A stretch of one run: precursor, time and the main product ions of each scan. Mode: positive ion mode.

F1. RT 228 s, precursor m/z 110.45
m/z (Th)	rel. int. (%)
55.0526	2
58.0644	100
59.0710	22
65.0353	3
65.0375	5
67.0522	2
70.0637	3
77.0373	2
93.0422	4

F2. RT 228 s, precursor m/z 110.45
m/z (Th)	rel. int. (%)
58.0643	100
59.0710	24
59.0731	22
65.0375	4
77.0372	2
93.0448	3

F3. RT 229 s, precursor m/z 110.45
m/z (Th)	rel. int. (%)
56.0476	2
58.0643	100
59.0667	3
59.0710	25
65.0341	2
65.0375	6
65.0409	4
66.0330	2
77.0348	2
77.0372	2
79.0525	2
93.0408	2
93.0448	2

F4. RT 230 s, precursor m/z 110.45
m/z (Th)	rel. int. (%)
55.0526	2
58.0643	100
59.0721	27
65.0386	4
77.0360	3
77.0385	3
93.0435	4
97.0616	2
97.0643	2

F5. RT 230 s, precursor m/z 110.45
m/z (Th)	rel. int. (%)
51.0232	3
53.0372	2
58.0643	100
59.0731	22
65.0352	4
65.0386	4
65.0409	2
77.0360	3
77.0385	5
79.0525	3
93.0448	3
97.0630	4

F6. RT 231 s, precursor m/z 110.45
m/z (Th)	rel. int. (%)
58.0643	100
59.0721	29
65.0375	4
66.0319	2
66.0341	2
77.0372	5
79.0512	2
93.0407	2
97.0629	4
97.0657	3

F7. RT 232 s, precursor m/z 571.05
m/z (Th)	rel. int. (%)
164.9194	31
281.0572	13
306.8499	15
383.1522	12
467.1714	28
467.1957	28
496.1941	21
496.2066	16
496.2191	17
517.2004	13
521.2212	12
523.1780	16
527.2123	12
531.2330	15
531.2556	13
533.2312	12
539.2190	100
540.2203	27
541.2126	15
541.2420	17
545.2206	14
555.1945	24

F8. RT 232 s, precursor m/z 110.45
m/z (Th)	rel. int. (%)
51.0222	2
53.0371	2
55.0515	2
55.0547	3
58.0643	100
59.0721	27
59.0764	4
65.0375	4
77.0360	5
77.0397	4
79.0525	2
79.0550	2
93.0434	3
93.0462	3
97.0643	5

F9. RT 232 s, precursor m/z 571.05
m/z (Th)	rel. int. (%)
164.9176	13
164.9230	10
323.1228	11
467.1714	12
467.1806	26
467.1866	22
467.1927	19
467.2018	15
496.1909	13
496.2003	16
496.2128	19
539.2092	100
539.2223	99
539.2354	24
540.1974	24
540.2104	28
540.2170	21
540.2235	23
541.2191	10
555.1846	18
555.2045	10
557.1909	10

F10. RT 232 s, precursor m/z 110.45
m/z (Th)	rel. int. (%)
51.0212	2
55.0526	2
58.0644	100
59.0721	21
65.0375	5
66.0307	2
77.0348	3
77.0373	5
79.0525	3
93.0408	2
93.0435	3
93.0476	2
97.0616	3
97.0644	3

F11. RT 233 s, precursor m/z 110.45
m/z (Th)	rel. int. (%)
55.0526	2
58.0644	100
59.0721	31
65.0364	4
70.0648	3
77.0348	4
77.0373	4
79.0525	2
80.0504	2
86.0950	2
93.0394	2
93.0435	3
97.0644	4

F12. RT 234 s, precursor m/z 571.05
m/z (Th)	rel. int. (%)
164.9177	16
395.1513	9
467.1717	10
467.1777	17
467.1869	18
467.1960	15
496.1974	13
496.2068	13
496.2130	15
496.2224	10
539.2160	79
539.2225	100
540.2075	18
540.2172	16
540.2238	17
540.2303	13
541.2227	9
541.2357	9
555.1783	12
555.1882	11
555.1981	10
555.2080	8

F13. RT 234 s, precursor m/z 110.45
m/z (Th)	rel. int. (%)
51.0222	2
55.0515	3
58.0643	100
59.0709	23
65.0375	5
65.0397	3
70.0624	2
77.0372	3
77.0397	3
93.0421	3

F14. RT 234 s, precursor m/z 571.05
m/z (Th)	rel. int. (%)
164.9158	8
164.9212	10
383.1465	8
395.1482	8
467.1712	15
467.1834	20
467.1925	14
496.2032	14
496.2157	15
525.2091	8
539.1895	13
539.1992	28
539.2122	100
539.2188	80
539.2448	10
540.2102	20
540.2233	19
540.2363	12
540.2428	9
541.2156	13
555.1810	9
555.1877	13

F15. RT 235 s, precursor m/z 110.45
m/z (Th)	rel. int. (%)
55.0536	2
58.0643	100
59.0720	24
65.0375	5
65.0409	2
77.0384	3
93.0421	4
93.0461	2

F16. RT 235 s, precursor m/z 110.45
m/z (Th)	rel. int. (%)
51.0212	2
55.0526	3
58.0643	100
59.0710	27
65.0375	6
67.0533	3
77.0348	3
77.0372	4
79.0525	3
86.0937	3
93.0421	3
93.0448	3
95.0487	2

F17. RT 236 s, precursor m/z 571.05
m/z (Th)	rel. int. (%)
164.9140	14
164.9176	16
164.9213	14
164.9249	16
355.0651	15
467.1746	24
467.1867	18
467.1988	18
496.2066	18
496.2191	15
513.1825	14
529.2095	14
539.2061	57
539.2158	100
539.2289	42
539.2386	25
540.2105	17
540.2203	34
551.2126	13
551.2291	13
555.1814	17
555.1913	14

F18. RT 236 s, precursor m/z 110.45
m/z (Th)	rel. int. (%)
55.0526	3
58.0643	100
59.0721	24
65.0375	4
77.0385	3
93.0421	4

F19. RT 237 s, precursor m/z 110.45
m/z (Th)	rel. int. (%)
55.0526	2
58.0644	100
59.0721	20
65.0375	4
65.0398	3
77.0373	2
93.0394	2
93.0435	3

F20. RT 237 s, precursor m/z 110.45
m/z (Th)	rel. int. (%)
55.0516	3
55.0536	3
58.0644	100
59.0721	28
65.0341	2
65.0364	5
65.0387	5
66.0330	2
70.0637	2
77.0373	3
93.0408	2
93.0435	2
93.0462	2

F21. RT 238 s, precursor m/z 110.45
m/z (Th)	rel. int. (%)
55.0536	3
58.0644	100
59.0710	21
65.0386	4
77.0373	3
79.0537	2
86.0950	2
93.0421	3

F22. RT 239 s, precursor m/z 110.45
m/z (Th)	rel. int. (%)
55.0536	3
58.0644	100
59.0710	21
65.0364	3
65.0386	4
77.0360	3
93.0435	4

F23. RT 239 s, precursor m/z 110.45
m/z (Th)	rel. int. (%)
55.0515	4
55.0536	4
58.0633	100
59.0721	28
65.0364	6
65.0398	3
67.0522	3
70.0625	3
77.0372	4
79.0512	3
93.0421	3
93.0462	2

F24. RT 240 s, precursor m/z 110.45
m/z (Th)	rel. int. (%)
55.0515	3
58.0643	100
59.0667	3
59.0710	20
65.0375	5
70.0636	2
77.0372	2
77.0397	3
93.0435	3

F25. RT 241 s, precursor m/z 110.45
m/z (Th)	rel. int. (%)
55.0515	4
55.0536	3
58.0643	100
59.0731	21
65.0341	3
65.0375	5
77.0348	2
77.0372	3
93.0448	4

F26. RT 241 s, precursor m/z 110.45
m/z (Th)	rel. int. (%)
55.0526	4
58.0643	100
59.0677	6
59.0721	27
65.0375	6
77.0385	3
93.0408	2
93.0435	4
93.0475	2

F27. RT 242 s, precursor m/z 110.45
m/z (Th)	rel. int. (%)
55.0516	4
55.0536	3
58.0644	100
59.0721	28
65.0375	6
70.0637	2
77.0360	3
93.0408	2
93.0435	3
93.0475	2

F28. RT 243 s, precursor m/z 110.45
m/z (Th)	rel. int. (%)
55.0516	3
55.0536	3
56.0487	2
58.0644	100
59.0710	26
65.0341	2
65.0364	4
70.0648	2
77.0360	2
77.0385	2
93.0421	3

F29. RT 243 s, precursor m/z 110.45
m/z (Th)	rel. int. (%)
55.0526	2
55.0547	2
58.0644	100
59.0721	24
60.0765	2
65.0353	3
65.0375	5
77.0361	3
93.0435	3

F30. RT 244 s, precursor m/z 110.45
m/z (Th)	rel. int. (%)
55.0526	3
58.0644	100
59.0721	25
65.0375	5
77.0361	3
77.0397	2
93.0422	3
93.0449	2

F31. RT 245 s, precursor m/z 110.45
m/z (Th)	rel. int. (%)
58.0643	100
59.0721	22
65.0386	3
77.0372	2
93.0435	4
93.0462	3

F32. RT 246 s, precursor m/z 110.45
m/z (Th)	rel. int. (%)
55.0536	2
58.0643	100
59.0721	27
59.0764	4
65.0364	5
70.0625	2
77.0372	3
91.0529	2
93.0435	4
93.0462	2

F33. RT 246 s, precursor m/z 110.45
m/z (Th)	rel. int. (%)
58.0644	100
59.0721	22
65.0364	3
77.0360	3
79.0538	2
93.0435	4

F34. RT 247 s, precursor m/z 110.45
m/z (Th)	rel. int. (%)
51.0222	2
55.0536	3
58.0644	100
59.0710	28
65.0364	6
66.0330	2
69.0428	2
70.0637	2
77.0348	2
77.0385	4
93.0408	3
93.0435	3
93.0462	3

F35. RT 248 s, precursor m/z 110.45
m/z (Th)	rel. int. (%)
55.0516	2
58.0644	100
59.0721	27
65.0364	6
65.0398	2
77.0373	3
93.0408	3

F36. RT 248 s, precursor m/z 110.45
m/z (Th)	rel. int. (%)
55.0536	3
56.0476	3
58.0644	100
59.0721	22
65.0375	6
70.0648	2
77.0360	3
77.0385	3
93.0421	3
93.0449	3

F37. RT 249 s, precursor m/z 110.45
m/z (Th)	rel. int. (%)
55.0526	3
58.0643	100
59.0710	27
65.0375	5
77.0372	3
93.0394	2
93.0434	4

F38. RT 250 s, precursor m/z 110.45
m/z (Th)	rel. int. (%)
55.0526	3
58.0643	100
59.0710	29
65.0364	5
65.0397	3
77.0372	5
86.0950	2
93.0421	5
93.0462	2

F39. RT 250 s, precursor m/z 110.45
m/z (Th)	rel. int. (%)
51.0212	2
55.0536	2
58.0644	100
59.0721	25
65.0364	5
77.0348	2
77.0373	2
79.0525	2
93.0421	3

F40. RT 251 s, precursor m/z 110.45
m/z (Th)	rel. int. (%)
55.0526	2
55.0547	2
58.0644	100
59.0721	26
65.0341	2
65.0375	5
65.0398	3
66.0330	2
77.0373	3
93.0435	3

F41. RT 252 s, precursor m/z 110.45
m/z (Th)	rel. int. (%)
55.0516	3
55.0537	2
58.0633	100
59.0721	25
65.0375	7
66.0342	2
77.0373	5
79.0513	3
79.0538	3
93.0422	4
93.0449	3
106.0613	2

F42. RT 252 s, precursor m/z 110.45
m/z (Th)	rel. int. (%)
55.0516	2
58.0644	100
59.0721	22
65.0375	5
77.0373	3
79.0525	2
93.0422	3

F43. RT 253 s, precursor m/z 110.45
m/z (Th)	rel. int. (%)
55.0537	2
58.0644	100
59.0721	23
65.0364	5
65.0398	3
67.0522	2
77.0348	3
77.0373	3
79.0513	3
79.0538	3
93.0435	5
106.0628	2

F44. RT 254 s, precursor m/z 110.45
m/z (Th)	rel. int. (%)
51.0212	3
55.0537	3
58.0644	100
59.0710	25
65.0375	4
66.0342	2
70.0649	3
77.0373	3
77.0398	4
79.0525	3
79.0563	2
93.0449	3

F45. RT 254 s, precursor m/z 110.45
m/z (Th)	rel. int. (%)
55.0526	3
58.0643	100
59.0720	25
65.0363	5
66.0330	2
77.0360	5
79.0512	2
79.0537	2
93.0421	2
93.0448	2

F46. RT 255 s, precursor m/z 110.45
m/z (Th)	rel. int. (%)
55.0526	2
58.0643	100
59.0720	23
65.0352	3
65.0375	5
77.0372	4
79.0525	2
93.0407	2
93.0434	3
106.0641	2

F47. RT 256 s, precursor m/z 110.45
m/z (Th)	rel. int. (%)
55.0526	2
58.0644	100
59.0710	25
65.0364	6
77.0360	3
93.0421	3

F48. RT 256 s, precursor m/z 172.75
m/z (Th)	rel. int. (%)
55.0516	34
55.0536	21
58.0633	26
67.0545	20
70.0131	51
70.0601	23
70.0637	52
77.0360	15
88.0718	16
88.0744	21
91.0556	16
102.0689	25
107.0467	38
118.0812	21
118.0843	26
119.0947	95
119.0978	100
132.0964	16
132.0996	29
135.0394	42
135.0443	37
150.1117	20

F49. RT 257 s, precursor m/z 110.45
m/z (Th)	rel. int. (%)
55.0536	3
58.0644	100
59.0721	23
65.0352	3
65.0375	4
77.0373	4
93.0421	3
93.0462	2

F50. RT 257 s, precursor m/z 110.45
m/z (Th)	rel. int. (%)
58.0643	100
59.0710	20
65.0364	4
65.0386	4
70.0636	2
77.0360	4
93.0421	2

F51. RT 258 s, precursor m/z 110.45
m/z (Th)	rel. int. (%)
55.0515	3
58.0643	100
59.0721	22
65.0375	5
77.0372	3
93.0421	3

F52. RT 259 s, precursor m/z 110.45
m/z (Th)	rel. int. (%)
55.0526	2
58.0643	100
59.0677	5
59.0721	22
65.0386	5
77.0360	2
77.0385	3
93.0407	2
93.0448	3

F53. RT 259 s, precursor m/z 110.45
m/z (Th)	rel. int. (%)
55.0536	2
58.0643	100
59.0721	27
65.0364	5
77.0360	3
77.0397	3
93.0421	2
93.0448	2

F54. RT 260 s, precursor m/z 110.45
m/z (Th)	rel. int. (%)
51.0212	2
56.9424	3
58.0643	100
59.0710	29
65.0352	4
65.0375	4
67.0522	2
77.0372	5
79.0525	2
79.0562	3
93.0435	2
93.0462	2

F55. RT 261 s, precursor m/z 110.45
m/z (Th)	rel. int. (%)
55.0526	3
58.0643	100
59.0710	22
65.0375	6
77.0360	4
79.0512	2
79.0537	3
91.0529	2
93.0435	4

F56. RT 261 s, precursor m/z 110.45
m/z (Th)	rel. int. (%)
51.0212	4
53.0361	3
53.0382	3
58.0644	100
59.0721	27
65.0375	8
77.0348	5
77.0373	5
79.0512	5
79.0537	5
86.0963	2
93.0421	4

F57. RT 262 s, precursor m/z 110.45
m/z (Th)	rel. int. (%)
51.0212	5
53.0361	4
53.0382	3
55.0516	2
55.0536	2
58.0644	100
59.0721	27
65.0386	5
66.0342	2
70.0637	2
77.0360	5
77.0385	4
79.0512	5
79.0537	5
91.0515	2
93.0408	3
93.0435	3

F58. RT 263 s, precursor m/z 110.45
m/z (Th)	rel. int. (%)
51.0222	3
53.0371	4
58.0643	100
59.0710	27
65.0375	6
70.0648	2
77.0372	7
79.0525	6
91.0542	2
93.0434	4

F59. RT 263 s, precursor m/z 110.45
m/z (Th)	rel. int. (%)
51.0212	4
53.0361	7
55.0526	3
56.9413	2
58.0643	100
59.0667	4
59.0710	28
65.0364	7
77.0372	8
79.0512	6
79.0537	7
79.0562	3
91.0515	3
93.0448	3

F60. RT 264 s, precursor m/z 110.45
m/z (Th)	rel. int. (%)
51.0212	4
53.0361	6
53.0382	7
55.0536	3
58.0643	100
59.0667	3
59.0710	22
65.0375	6
70.0636	3
77.0372	9
79.0537	9
81.0684	2
91.0528	3
93.0407	3
93.0434	3
93.0461	2

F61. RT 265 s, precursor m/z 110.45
m/z (Th)	rel. int. (%)
51.0222	3
53.0371	7
55.0526	3
58.0643	100
59.0710	25
65.0375	7
66.0319	2
77.0360	7
79.0525	6
81.0697	2
91.0515	4
93.0434	4

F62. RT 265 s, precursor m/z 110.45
m/z (Th)	rel. int. (%)
51.0222	4
53.0372	5
55.0515	2
55.0536	4
58.0643	100
59.0721	24
65.0375	5
70.0636	2
77.0372	5
79.0512	5
79.0537	5
91.0529	3
93.0448	3

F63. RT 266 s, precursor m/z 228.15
m/z (Th)	rel. int. (%)
55.0505	32
55.0536	50
58.0643	35
77.0372	67
79.0512	50
79.0537	40
83.0471	47
91.0488	41
91.0529	82
91.0555	45
93.0678	100
107.0466	50
111.0396	31
111.0426	33
119.0457	30
121.0622	44
122.0558	27
122.0589	40
155.0675	41
155.0710	35
165.0511	35
224.1238	34

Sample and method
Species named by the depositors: Water
Method: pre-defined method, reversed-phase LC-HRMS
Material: drinking water passive sampler extract
